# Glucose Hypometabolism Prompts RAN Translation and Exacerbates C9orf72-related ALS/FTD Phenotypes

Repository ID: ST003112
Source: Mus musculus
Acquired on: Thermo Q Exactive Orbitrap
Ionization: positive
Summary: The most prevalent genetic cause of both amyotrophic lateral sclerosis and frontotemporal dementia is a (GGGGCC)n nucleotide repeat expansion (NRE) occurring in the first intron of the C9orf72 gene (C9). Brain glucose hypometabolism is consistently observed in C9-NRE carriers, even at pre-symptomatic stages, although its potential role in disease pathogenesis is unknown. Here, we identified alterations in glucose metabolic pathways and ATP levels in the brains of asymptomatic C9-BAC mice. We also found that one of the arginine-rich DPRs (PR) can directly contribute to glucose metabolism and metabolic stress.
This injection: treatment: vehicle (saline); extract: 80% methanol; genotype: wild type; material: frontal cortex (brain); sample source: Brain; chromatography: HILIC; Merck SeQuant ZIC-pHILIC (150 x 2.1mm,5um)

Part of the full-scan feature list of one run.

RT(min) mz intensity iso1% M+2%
14.49 225.195 2.2e4 - -
14.51 151.096 3.1e5 - -
14.51 168.123 1.6e5 - -
14.51 194.048 7.5e4 - -
14.51 360.011 6.2e4 - -
14.51 310.095 5.6e4 - -
14.51 163.127 4.5e4 - -
14.51 779.517 3.0e4 - -
14.51 308.109 2.5e4 - -
14.51 166.049 2.4e4 - -
14.51 237.195 2.3e4 - -
14.51 308.071 2.2e4 - -
14.53 142.938 8.5e4 - -
14.53 164.920 4.4e4 - -
14.53 112.039 3.7e4 - -
14.55 170.117 2.3e4 - -
14.60 248.076 6.7e4 - -
14.62 270.057 7.0e4 - -
14.62 295.058 3.4e4 - -
14.62 779.607 2.1e4 - -
14.69 325.160 2.5e4 - -
14.71 174.123 3.7e4 - -
14.71 118.122 2.2e4 - -
14.73 157.080 4.2e4 - -
14.73 136.087 2.9e4 - -
14.75 527.032 6.6e4 - -
14.75 173.078 2.6e4 - -
14.78 246.155 3.7e4 - -
14.78 121.076 2.4e4 - -
14.78 365.048 2.1e4 - -
14.80 406.144 8.0e4 19 -
14.84 232.165 1.1e5 - -
14.84 360.068 1.0e5 - -
14.84 147.105 6.2e4 - -
14.86 148.118 2.3e4 - -
14.89 191.076 1.0e5 - -
14.91 169.094 6.8e4 - -
14.93 84.081 1.1e5 - -
14.93 133.076 2.4e4 - -
14.95 358.199 1.8e5 14 -
14.95 129.102 1.3e5 - -
14.95 148.109 8.5e4 - -
14.95 160.096 4.9e4 - -
14.95 152.047 2.7e4 - -
14.99 261.120 3.6e4 - -
14.99 230.989 2.6e4 - -
14.99 210.060 2.6e4 - -
14.99 150.091 2.6e4 - -
14.99 216.019 2.4e4 - -
15.01 306.074 5.9e4 - -
15.01 163.127 4.8e4 - -
15.01 252.971 3.3e4 - -
15.01 253.179 2.4e4 - -
15.04 236.997 2.1e5 - -
15.04 316.050 4.6e4 - -
15.08 215.015 3.6e5 - -
15.10 258.979 2.7e4 - -
15.14 126.074 2.4e4 - -
15.17 424.100 2.9e5 16 -
15.19 446.082 4.1e4 - -
15.19 126.102 3.6e4 - -
15.19 378.113 2.2e4 - -
15.23 74.071 5.1e4 - -
15.23 140.081 3.6e4 - -
15.23 827.919 2.6e4 - -
15.25 486.062 7.9e4 - -
15.25 508.044 2.6e4 - -
15.29 710.219 3.3e4 - -
15.29 200.022 2.8e4 - -
15.32 709.789 3.4e4 - -
15.32 828.087 2.9e4 - -
15.32 141.102 2.8e4 - -
15.34 175.110 2.4e5 - -
15.34 175.103 3.3e4 - -
15.36 175.109 1.1e5 - -
15.36 640.043 5.5e4 - -
15.36 234.169 2.1e4 - -
15.36 149.023 2.1e4 - -
15.38 175.111 3.2e5 - -
15.38 158.092 2.7e5 9 -
15.38 130.589 1.3e5 - -
15.38 122.076 1.1e5 - -
15.38 386.205 1.1e5 - -
15.38 175.104 5.4e4 - -
15.38 270.147 4.1e4 - -
15.38 684.200 2.8e4 - -
15.38 179.081 2.1e4 - -
15.40 130.097 2.1e5 6 -
15.40 175.129 1.1e5 - -
15.42 197.100 2.3e5 6 -
15.42 70.065 3.9e4 - -
15.42 157.108 3.1e4 - -
15.42 295.077 2.3e4 - -
15.42 166.049 2.2e4 - -
15.44 340.018 3.4e5 6 -
15.44 260.171 1.3e5 - -
15.44 322.992 6.7e4 - -
15.44 145.122 2.9e4 - -
15.47 219.082 6.5e4 - -
15.47 355.085 2.6e4 - -
15.47 373.321 2.3e4 - -
15.49 175.125 2.2e5 - -
15.49 344.973 6.9e4 - -
15.49 165.136 4.1e4 - -
15.49 164.070 2.4e4 - -
15.49 253.095 2.4e4 - -
15.53 175.131 5.9e4 - -
15.53 175.135 2.5e4 - -
15.53 178.086 2.3e4 - -
15.53 354.284 2.2e4 - -
15.55 181.162 1.6e5 - -
15.55 251.185 2.4e4 - -
15.57 211.107 2.1e4 - -
15.59 113.071 9.6e4 - -
15.59 184.096 3.9e4 - -
15.59 165.065 2.8e4 - -
15.59 139.123 2.7e4 - -
15.59 175.138 2.4e4 - -
15.59 341.002 2.3e4 - -
15.62 163.139 4.6e4 - -
15.62 710.220 3.1e4 - -
15.62 358.028 2.6e4 - -
15.64 108.044 2.1e4 - -
15.66 152.070 8.7e4 - -
15.66 169.097 5.0e4 - -
15.68 189.134 1.8e5 - -
15.68 122.027 2.2e4 - -
15.68 186.148 2.1e4 - -
15.70 150.055 6.8e4 - -
15.70 434.139 2.9e4 - -
15.70 456.121 2.6e4 - -
15.70 131.053 2.3e4 - -
15.73 523.996 5.4e4 - -
15.75 220.925 4.9e4 - -
15.77 173.103 3.8e4 - -
15.79 406.144 7.4e4 - -
15.79 127.097 7.0e4 - -
15.79 710.076 3.4e4 - -
15.79 130.122 3.1e4 - -
15.79 168.076 2.2e4 - -
15.81 143.081 5.4e4 - -
15.88 211.096 2.1e4 - -
15.90 598.066 6.3e4 - -
15.92 208.133 2.2e4 - -
15.99 346.981 3.8e4 - -
16.13 400.886 2.8e4 - -
16.15 142.948 1.3e5 - -
16.24 242.907 2.3e4 - -
16.26 210.169 2.1e4 - -
16.28 116.082 2.9e4 - -
16.28 204.120 2.4e4 - -
16.31 257.099 4.6e4 - -
16.42 322.909 3.7e4 - -
16.44 222.005 2.2e4 - -
16.46 394.300 2.1e4 - -
16.49 454.867 2.9e4 - -
16.58 153.102 3.7e4 - -
16.60 173.078 3.7e4 - -
16.62 164.929 9.1e4 - -
16.65 74.060 2.1e5 - -
16.65 90.091 1.2e5 - -
16.65 92.070 3.5e4 - -
16.67 146.165 1.4e5 - -
16.67 128.081 8.9e4 - -
16.69 174.112 3.0e4 - -
16.71 198.123 2.3e4 - -
16.74 88.112 5.7e4 - -
16.74 113.107 4.7e4 - -
16.76 185.114 9.3e4 - -
16.76 225.071 2.5e4 - -
16.76 135.101 2.4e4 - -
16.78 161.071 3.6e4 - -
16.80 104.992 8.0e4 - -
16.83 144.927 6.4e4 - -
16.85 186.995 4.7e4 - -
16.85 123.091 4.0e4 - -
16.85 133.076 2.4e4 - -
16.87 153.065 3.3e4 - -
16.92 139.086 5.7e4 - -
16.92 226.987 2.2e4 - -
16.94 88.075 2.1e5 - -
16.94 210.956 2.9e4 - -
16.96 100.112 5.9e4 - -
16.96 163.126 4.8e4 - -
16.99 710.077 2.7e4 - -
16.99 306.081 2.1e4 - -
17.03 110.060 5.4e4 - -
17.03 106.971 2.9e4 - -
17.05 102.127 9.0e4 - -
17.05 193.094 3.0e4 - -
17.08 146.018 4.0e4 - -
17.08 106.045 3.3e4 - -
17.17 163.125 5.1e4 - -
17.19 322.076 4.0e5 10 -
17.19 344.058 1.6e5 12 -
17.19 115.094 1.1e5 - -
17.19 264.011 7.0e4 - -
17.19 307.017 2.4e4 - -
17.21 366.039 4.0e4 - -
17.21 388.021 2.2e4 - -
17.21 555.145 2.2e4 - -
17.23 258.021 5.8e4 - -
17.23 153.065 3.5e4 - -
17.23 375.936 3.3e4 - -
17.26 163.140 4.4e4 - -
17.26 418.891 3.7e4 - -
17.28 245.070 4.4e4 - -
17.30 126.055 3.1e5 - -
17.30 250.050 7.4e4 - -
17.30 405.198 7.1e4 - -
17.32 393.296 7.0e4 - -
17.35 149.059 2.3e4 - -
17.37 261.120 6.9e4 - -
17.39 153.065 3.6e4 - -
17.42 162.055 2.4e4 - -
17.44 96.044 1.1e5 - -
17.44 109.076 5.6e4 - -
17.46 222.000 8.4e4 - -
17.46 374.902 6.0e4 - -
17.46 94.065 2.9e4 - -
17.46 315.970 2.2e4 - -
17.46 304.247 2.1e4 - -
17.48 227.060 3.7e5 10 -
17.48 162.034 8.5e4 - -
17.48 168.945 7.1e4 - -
17.48 452.879 6.4e4 - -
17.48 293.988 6.3e4 - -
17.48 351.936 5.7e4 - -
17.48 216.011 4.5e4 - -
17.48 185.050 3.0e4 - -
17.48 536.860 2.6e4 - -
17.51 203.060 1.5e5 - -
17.51 204.044 1.1e5 - -
17.51 275.977 7.7e4 - -
17.51 161.117 5.6e4 - -
17.51 339.970 4.1e4 - -
17.51 134.060 2.5e4 - -
17.53 240.011 1.0e5 - -
17.53 124.039 7.2e4 - -
17.53 134.071 3.9e4 - -
17.53 239.027 3.8e4 - -
17.53 153.066 3.7e4 - -
29.43 124.086 3.3e4 - -
29.57 124.086 3.5e4 9 -
29.80 124.086 4.1e4 - -
